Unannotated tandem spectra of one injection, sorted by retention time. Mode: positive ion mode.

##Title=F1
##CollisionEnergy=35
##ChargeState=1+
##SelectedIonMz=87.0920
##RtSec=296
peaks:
87.092 (10000)
70.066 (3992)
81.048 (2122)
79.039 (1610)
54.967 (1575)
54.897 (1545)
60.908 (1340)
62.033 (1271)
51.999 (1175)
END

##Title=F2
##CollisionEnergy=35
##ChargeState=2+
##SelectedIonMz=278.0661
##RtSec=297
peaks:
278.066 (10000)
186.049 (7578)
154.077 (6904)
53.039 (2932)
402.051 (2515)
185.041 (2365)
479.095 (2141)
294.053 (1969)
402.074 (1904)
109.011 (1026)
END

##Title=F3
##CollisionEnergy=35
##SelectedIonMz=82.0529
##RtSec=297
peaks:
73.922 (10000)
61.976 (9656)
59.942 (9308)
55.048 (9107)
60.945 (8758)
END

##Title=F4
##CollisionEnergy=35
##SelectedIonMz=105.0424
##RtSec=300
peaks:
64.016 (10000)
62.064 (2439)
54.977 (2289)
93.991 (1780)
56.026 (1692)
59.049 (1575)
END

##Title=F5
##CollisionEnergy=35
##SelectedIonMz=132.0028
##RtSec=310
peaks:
90.977 (10000)
110.050 (9035)
94.037 (7689)
END

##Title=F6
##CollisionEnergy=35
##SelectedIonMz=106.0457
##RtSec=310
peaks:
88.076 (10000)
70.066 (4014)
94.037 (779)
66.053 (658)
54.922 (622)
END

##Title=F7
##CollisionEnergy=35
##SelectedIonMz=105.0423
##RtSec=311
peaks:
64.016 (10000)
94.019 (801)
91.862 (754)
81.032 (715)
79.890 (611)
END

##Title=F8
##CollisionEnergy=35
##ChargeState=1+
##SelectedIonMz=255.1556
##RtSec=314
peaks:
255.156 (10000)
104.992 (6719)
90.977 (3301)
104.989 (1279)
91.861 (1116)
172.980 (1089)
130.983 (867)
178.040 (863)
74.903 (754)
61.981 (740)
END

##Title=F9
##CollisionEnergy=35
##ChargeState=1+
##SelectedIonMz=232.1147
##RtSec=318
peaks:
232.115 (10000)
END

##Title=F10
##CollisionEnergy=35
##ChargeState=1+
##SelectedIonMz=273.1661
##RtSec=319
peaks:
273.166 (10000)
91.863 (1346)
232.115 (626)
130.099 (470)
240.960 (451)
54.916 (442)
259.228 (439)
62.061 (426)
142.951 (414)
END

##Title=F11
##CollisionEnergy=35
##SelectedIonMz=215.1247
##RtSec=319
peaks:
215.125 (10000)
91.862 (691)
131.120 (400)
149.121 (354)
93.980 (340)
115.134 (328)
73.036 (317)
51.064 (278)
END

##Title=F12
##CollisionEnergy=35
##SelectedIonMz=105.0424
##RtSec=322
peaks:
64.016 (10000)
91.863 (699)
93.998 (489)
69.895 (397)
59.009 (375)
72.099 (370)
73.027 (342)
55.014 (328)
61.085 (318)
52.930 (302)
END

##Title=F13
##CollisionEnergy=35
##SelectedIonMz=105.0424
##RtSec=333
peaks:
64.016 (10000)
66.026 (4546)
65.882 (4214)
68.013 (4133)
68.025 (4036)
END

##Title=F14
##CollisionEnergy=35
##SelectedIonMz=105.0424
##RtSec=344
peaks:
87.702 (10000)
87.704 (6123)
93.807 (5151)
55.006 (5137)
88.281 (4802)
85.395 (4797)
70.378 (4377)
91.863 (4302)
52.987 (4158)
57.502 (3943)
END

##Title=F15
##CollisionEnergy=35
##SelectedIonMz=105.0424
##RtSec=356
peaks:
87.706 (10000)
82.129 (5151)
94.688 (4929)
59.525 (3896)
54.966 (3809)
54.957 (3784)
76.866 (3630)
50.623 (3447)
END

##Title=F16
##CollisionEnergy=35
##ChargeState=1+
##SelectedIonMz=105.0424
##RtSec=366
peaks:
64.016 (10000)
62.031 (4294)
54.948 (4110)
98.092 (3861)
96.945 (3548)
77.085 (3123)
54.949 (3053)
END

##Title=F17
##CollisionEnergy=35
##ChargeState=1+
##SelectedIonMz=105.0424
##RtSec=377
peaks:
87.702 (10000)
87.700 (7500)
93.783 (5723)
90.618 (4929)
62.009 (4827)
55.044 (4436)
61.199 (4158)
63.893 (3982)
51.184 (3625)
END

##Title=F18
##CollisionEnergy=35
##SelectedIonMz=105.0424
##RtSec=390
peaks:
93.863 (10000)
94.007 (8169)
91.862 (7935)
84.980 (7593)
END

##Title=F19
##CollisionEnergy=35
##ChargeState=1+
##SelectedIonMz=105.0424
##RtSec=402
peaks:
64.016 (10000)
91.862 (6941)
51.975 (4794)
57.988 (4786)
62.042 (4338)
51.068 (4109)
END

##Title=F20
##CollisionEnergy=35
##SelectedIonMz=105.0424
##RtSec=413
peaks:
87.711 (10000)
87.714 (5103)
93.749 (4971)
74.255 (4250)
93.992 (4045)
70.487 (3997)
56.425 (3938)
64.656 (3560)
59.567 (3550)
56.493 (3525)
END

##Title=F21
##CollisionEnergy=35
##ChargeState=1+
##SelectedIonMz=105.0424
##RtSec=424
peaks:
93.059 (10000)
94.873 (8329)
62.995 (7656)
63.062 (7136)
END

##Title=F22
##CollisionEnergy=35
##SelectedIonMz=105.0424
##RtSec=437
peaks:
64.016 (10000)
87.705 (7835)
60.375 (4939)
87.700 (4755)
61.139 (3904)
65.084 (3838)
76.778 (3673)
70.459 (3551)
57.554 (3420)
52.824 (3293)
END

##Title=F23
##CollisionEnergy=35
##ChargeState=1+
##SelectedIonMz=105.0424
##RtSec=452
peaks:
64.016 (10000)
61.085 (8245)
81.044 (7595)
91.863 (7509)
54.962 (6565)
79.931 (6005)
62.046 (5616)
61.041 (5472)
54.944 (5416)
END

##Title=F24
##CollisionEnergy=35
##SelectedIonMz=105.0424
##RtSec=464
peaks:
67.966 (10000)
94.054 (9722)
66.936 (9111)
62.034 (8062)
52.949 (7510)
END

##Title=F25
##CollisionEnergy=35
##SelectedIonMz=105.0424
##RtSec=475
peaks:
87.706 (10000)
51.407 (5312)
74.405 (4827)
71.404 (4790)
67.114 (4231)
50.941 (4214)
END

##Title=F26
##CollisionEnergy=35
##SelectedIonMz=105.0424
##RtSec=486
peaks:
87.706 (10000)
87.703 (5566)
83.511 (4875)
64.070 (4568)
67.430 (4517)
101.939 (4409)
63.018 (4402)
69.452 (4309)
79.257 (4045)
80.441 (4045)
END

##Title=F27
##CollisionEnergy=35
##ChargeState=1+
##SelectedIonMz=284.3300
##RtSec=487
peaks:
284.330 (10000)
60.081 (4370)
71.086 (782)
57.070 (636)
274.977 (526)
196.199 (513)
93.907 (489)
63.018 (476)
91.861 (475)
158.847 (460)
END

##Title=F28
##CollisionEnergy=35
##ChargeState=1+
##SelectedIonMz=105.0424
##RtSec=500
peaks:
91.864 (10000)
91.861 (8061)
86.905 (5547)
61.085 (5138)
64.016 (5122)
75.013 (4078)
75.914 (4060)
61.012 (3842)
END

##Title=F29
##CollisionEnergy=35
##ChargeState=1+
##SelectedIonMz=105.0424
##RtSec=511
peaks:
87.710 (10000)
88.446 (5483)
87.712 (5405)
73.659 (5093)
103.122 (4775)
74.550 (4514)
62.054 (4487)
89.192 (4338)
73.514 (4224)
56.251 (4150)
END

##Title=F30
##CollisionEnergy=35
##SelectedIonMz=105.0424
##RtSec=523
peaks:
87.709 (10000)
60.539 (3994)
70.915 (3936)
81.055 (3867)
73.575 (3809)
69.347 (3708)
60.382 (3447)
58.158 (3340)
END

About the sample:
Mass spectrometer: Thermo Q Exactive Orbitrap
Study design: Metabolite changes in the tectum of Xenopus laevis frogs were profiled after optic nerve crush injury, compared with sham surgery and uninjured controls. Tecta were collected 12 and 27 days after injury, with 3 tecta pooled per sample.
This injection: run type: blank; method: HILIC, positive ion mode
Project: Metabolomic analysis of Axon Regeneration in Xenopus laevis Tectum
Repository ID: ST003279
